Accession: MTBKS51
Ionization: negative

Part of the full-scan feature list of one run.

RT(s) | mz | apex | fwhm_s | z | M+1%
114 | 567.055 | 4.1e0 | 3 | - | -
115 | 763.989 | 6.1e0 | 4 | - | -
115 | 117.020 | 1.1e1 | 4 | - | -
115 | 307.088 | 9.1e0 | 4 | - | -
116 | 1242.375 | 2.0e1 | 5 | - | -
116 | 152.900 | 1.4e1 | 4 | - | -
116 | 146.938 | 9.1e0 | 5 | - | -
116 | 156.951 | 4.1e0 | 4 | - | -
117 | 565.046 | 2.0e1 | 3 | - | -
117 | 272.087 | 9.6e0 | 2 | - | -
117 | 604.046 | 8.1e0 | 6 | - | -
117 | 179.049 | 7.5e0 | 5 | - | -
117 | 669.212 | 6.1e0 | 2 | - | -
117 | 162.984 | 6.1e0 | 4 | - | -
118 | 178.050 | 2.6e1 | 3 | - | -
118 | 130.085 | 2.4e1 | 3 | - | -
118 | 260.022 | 1.8e1 | 4 | - | -
119 | 816.122 | 1.6e1 | 3 | - | -
119 | 102.947 | 1.1e1 | 7 | - | -
119 | 456.946 | 8.1e0 | 5 | - | -
120 | 1160.828 | 2.3e1 | 7 | - | -
120 | 155.025 | 4.1e0 | 4 | - | -
120 | 625.135 | 4.1e0 | 4 | - | -
121 | 183.016 | 1.5e1 | 2 | - | -
121 | 134.863 | 1.1e1 | 6 | - | -
121 | 1403.482 | 8.9e0 | 4 | - | -
121 | 1160.343 | 1.9e1 | 4 | - | -
121 | 113.025 | 1.4e1 | 7 | - | -
121 | 132.869 | 1.1e1 | 6 | - | -
121 | 1161.333 | 1.1e1 | 7 | - | -
122 | 1007.279 | 2.6e1 | 6 | - | -
122 | 422.029 | 1.1e1 | 4 | - | -
123 | 133.048 | 3.6e1 | 3 | - | -
123 | 282.083 | 3.5e1 | 3 | - | -
123 | 1547.450 | 1.1e1 | 4 | - | -
123 | 217.856 | 5.1e0 | 4 | - | -
124 | 682.122 | 1.9e1 | 2 | - | -
124 | 1385.391 | 1.8e1 | 3 | - | -
124 | 1313.366 | 1.5e1 | 7 | 2 | 128
124 | 1079.823 | 1.2e1 | 3 | - | -
125 | 1466.926 | 1.4e1 | 7 | 2 | 164
126 | 359.027 | 2.9e1 | 3 | - | -
126 | 1620.482 | 1.6e1 | 3 | - | -
126 | 102.948 | 1.9e1 | 11 | - | -
126 | 565.036 | 1.9e1 | 8 | - | -
126 | 479.031 | 1.1e1 | 6 | - | -
126 | 134.986 | 1.1e1 | 3 | - | -
126 | 143.042 | 4.7e0 | 4 | - | -
127 | 402.046 | 3.6e1 | 3 | - | -
127 | 1385.409 | 1.9e1 | 3 | 1 | 111
127 | 1386.896 | 1.0e1 | 4 | - | -
127 | 1692.517 | 8.1e0 | 6 | - | -
127 | 341.092 | 2.3e1 | 3 | - | -
127 | 1232.866 | 1.8e1 | 6 | - | -
127 | 1007.296 | 1.3e1 | 5 | - | -
127 | 103.916 | 1.2e1 | 3 | - | -
128 | 520.074 | 3.6e1 | 5 | - | -
128 | 116.930 | 1.4e1 | 4 | - | -
128 | 1151.346 | 6.1e0 | 4 | - | -
128 | 132.867 | 4.1e0 | 2 | - | -
129 | 134.866 | 1.0e1 | 6 | - | -
129 | 229.020 | 6.1e0 | 4 | - | -
129 | 777.238 | 2.7e1 | 4 | - | -
129 | 685.183 | 2.2e1 | 3 | - | -
129 | 613.135 | 1.1e1 | 6 | - | -
129 | 408.006 | 8.1e0 | 4 | - | -
129 | 134.862 | 6.8e0 | 4 | - | -
131 | 359.017 | 2.5e1 | 4 | - | -
131 | 456.944 | 5.1e0 | 4 | - | -
132 | 665.075 | 1.0e1 | 4 | - | -
132 | 101.023 | 1.0e1 | 4 | - | -
132 | 116.926 | 1.6e1 | 12 | - | -
132 | 183.018 | 1.4e1 | 5 | - | -
133 | 436.031 | 2.7e1 | 6 | - | -
133 | 162.985 | 7.8e0 | 4 | - | -
133 | 1232.347 | 4.1e0 | 5 | - | -
133 | 1772.975 | 3.0e0 | 4 | - | -
133 | 809.237 | 1.5e1 | 3 | - | -
133 | 612.129 | 1.3e1 | 4 | - | -
133 | 146.948 | 8.3e0 | 5 | - | -
133 | 134.981 | 6.1e0 | 5 | - | -
134 | 152.896 | 1.1e1 | 4 | - | -
134 | 306.078 | 1.1e1 | 6 | - | -
134 | 379.005 | 4.2e0 | 4 | - | -
135 | 363.034 | 3.5e1 | 4 | - | -
135 | 1167.345 | 1.0e1 | 5 | 1 | 110
135 | 103.917 | 9.1e0 | 6 | - | -
135 | 582.149 | 6.1e0 | 4 | - | -
135 | 391.989 | 1.2e1 | 3 | - | -
135 | 415.001 | 1.1e1 | 4 | - | -
135 | 132.866 | 7.1e0 | 5 | - | -
135 | 665.055 | 7.1e0 | 5 | - | -
136 | 1014.802 | 7.1e0 | 5 | - | -
136 | 1320.891 | 1.4e1 | 5 | - | -
137 | 389.960 | 1.4e1 | 4 | - | -
137 | 1474.909 | 1.1e1 | 3 | - | -
138 | 777.233 | 1.8e1 | 3 | - | -
138 | 783.043 | 1.2e1 | 3 | - | -
138 | 134.987 | 7.1e0 | 6 | - | -
138 | 259.013 | 1.3e1 | 3 | - | -
138 | 1626.954 | 6.1e0 | 5 | 2 | 100
139 | 161.046 | 2.4e1 | 7 | - | -
139 | 360.015 | 1.5e1 | 4 | - | -
139 | 152.893 | 1.4e1 | 3 | - | -
139 | 147.063 | 3.8e1 | 3 | - | -
139 | 590.021 | 2.4e1 | 3 | - | -
139 | 941.284 | 1.1e1 | 3 | - | -
139 | 1049.286 | 6.1e0 | 5 | - | -
140 | 139.037 | 1.4e1 | 3 | - | -
140 | 103.921 | 7.1e0 | 3 | - | -
140 | 113.024 | 1.2e1 | 4 | - | -
140 | 432.051 | 8.1e0 | 3 | - | -
141 | 206.971 | 7.1e0 | 4 | - | -
141 | 933.311 | 3.0e0 | 4 | - | -
143 | 301.091 | 3.2e1 | 3 | - | -
143 | 116.930 | 1.6e1 | 5 | - | -
143 | 418.081 | 3.1e1 | 2 | - | -
144 | 482.061 | 2.1e1 | 4 | - | -
144 | 468.061 | 1.1e1 | 5 | - | -
145 | 119.047 | 4.1e1 | 3 | - | -
145 | 502.023 | 3.9e1 | 2 | - | -
145 | 180.064 | 4.1e1 | 4 | - | -
145 | 442.017 | 9.1e0 | 3 | - | -
147 | 357.089 | 3.0e1 | 3 | - | -
147 | 101.026 | 9.8e0 | 4 | - | -
147 | 436.010 | 7.1e0 | 4 | - | -
147 | 406.060 | 2.1e1 | 3 | - | -
148 | 405.072 | 2.1e1 | 3 | - | -
148 | 113.024 | 1.2e1 | 3 | - | -
148 | 373.028 | 1.1e1 | 4 | - | -
148 | 645.095 | 5.1e0 | 5 | - | -
149 | 183.009 | 1.4e1 | 4 | - | -
149 | 152.901 | 1.2e1 | 5 | - | -
150 | 335.134 | 1.6e1 | 3 | - | -
150 | 103.919 | 1.4e1 | 3 | - | -
150 | 359.028 | 1.7e1 | 4 | - | -
150 | 612.126 | 9.1e0 | 5 | - | -
150 | 178.970 | 7.1e0 | 4 | - | -
151 | 385.106 | 3.0e1 | 2 | - | -
151 | 132.866 | 7.1e0 | 6 | - | -
151 | 134.983 | 1.0e1 | 3 | - | -
152 | 161.046 | 2.0e1 | 4 | - | -
154 | 103.055 | 1.8e1 | 3 | - | -
154 | 482.036 | 7.1e0 | 4 | - | -
155 | 152.891 | 2.8e1 | 5 | - | -
155 | 867.977 | 2.7e1 | 2 | - | -
155 | 425.028 | 1.7e1 | 4 | - | -
155 | 506.933 | 1.7e1 | 4 | - | -
155 | 345.900 | 1.5e1 | 4 | - | -
155 | 527.946 | 8.6e0 | 5 | - | -
155 | 651.055 | 3.0e0 | 7 | - | -
155 | 475.986 | 3.6e1 | 3 | - | -
155 | 853.009 | 2.9e1 | 3 | - | -
156 | 164.019 | 1.9e1 | 3 | - | -
156 | 360.032 | 1.2e1 | 7 | - | -
157 | 118.990 | 7.1e0 | 6 | - | -
158 | 179.033 | 5.8e0 | 4 | - | -
159 | 156.064 | 2.7e1 | 2 | - | -
159 | 114.055 | 2.4e1 | 3 | - | -
159 | 116.927 | 1.9e1 | 9 | - | -
159 | 466.945 | 3.3e1 | 3 | - | -
160 | 720.030 | 4.7e1 | 3 | - | -
160 | 403.047 | 4.2e1 | 3 | - | -
160 | 653.123 | 3.6e1 | 2 | - | -
160 | 109.027 | 1.5e1 | 3 | - | -
160 | 371.001 | 1.5e1 | 4 | - | -
160 | 342.081 | 5.1e0 | 5 | - | -
160 | 439.933 | 3.6e1 | 2 | 1 | 28
160 | 113.023 | 9.1e0 | 5 | - | -
160 | 456.004 | 8.1e0 | 4 | - | -
161 | 611.135 | 2.4e1 | 10 | - | -
161 | 545.054 | 1.3e1 | 4 | - | -
162 | 357.087 | 3.2e1 | 3 | - | -
162 | 833.282 | 3.1e1 | 4 | 1 | 45
162 | 161.049 | 6.1e0 | 5 | - | -
163 | 727.190 | 4.3e1 | 4 | - | -
164 | 993.356 | 3.0e0 | 3 | - | -
165 | 514.226 | 1.1e1 | 3 | - | -
165 | 115.919 | 4.1e0 | 4 | - | -
165 | 178.835 | 3.0e0 | 5 | - | -
166 | 121.025 | 1.4e1 | 5 | - | -
166 | 643.088 | 4.1e0 | 5 | - | -
168 | 722.204 | 2.0e1 | 3 | - | -
168 | 183.012 | 1.5e1 | 5 | - | -
169 | 161.081 | 3.8e1 | 2 | - | -
169 | 103.918 | 1.0e1 | 11 | - | -
169 | 134.987 | 8.1e0 | 8 | - | -
169 | 358.029 | 4.6e1 | 4 | - | -
171 | 555.174 | 8.1e0 | 6 | - | -
171 | 727.169 | 7.1e0 | 4 | - | -
172 | 183.017 | 1.5e1 | 8 | - | -
172 | 306.069 | 1.1e1 | 3 | - | -
172 | 422.035 | 7.1e0 | 9 | - | -
173 | 446.076 | 4.7e1 | 3 | - | -
175 | 102.951 | 1.8e1 | 8 | - | -
175 | 161.040 | 9.1e0 | 3 | - | -
175 | 593.163 | 4.7e1 | 3 | - | -
175 | 600.086 | 2.2e1 | 3 | - | -
175 | 162.981 | 1.2e1 | 6 | - | -
175 | 117.933 | 6.1e0 | 5 | - | -
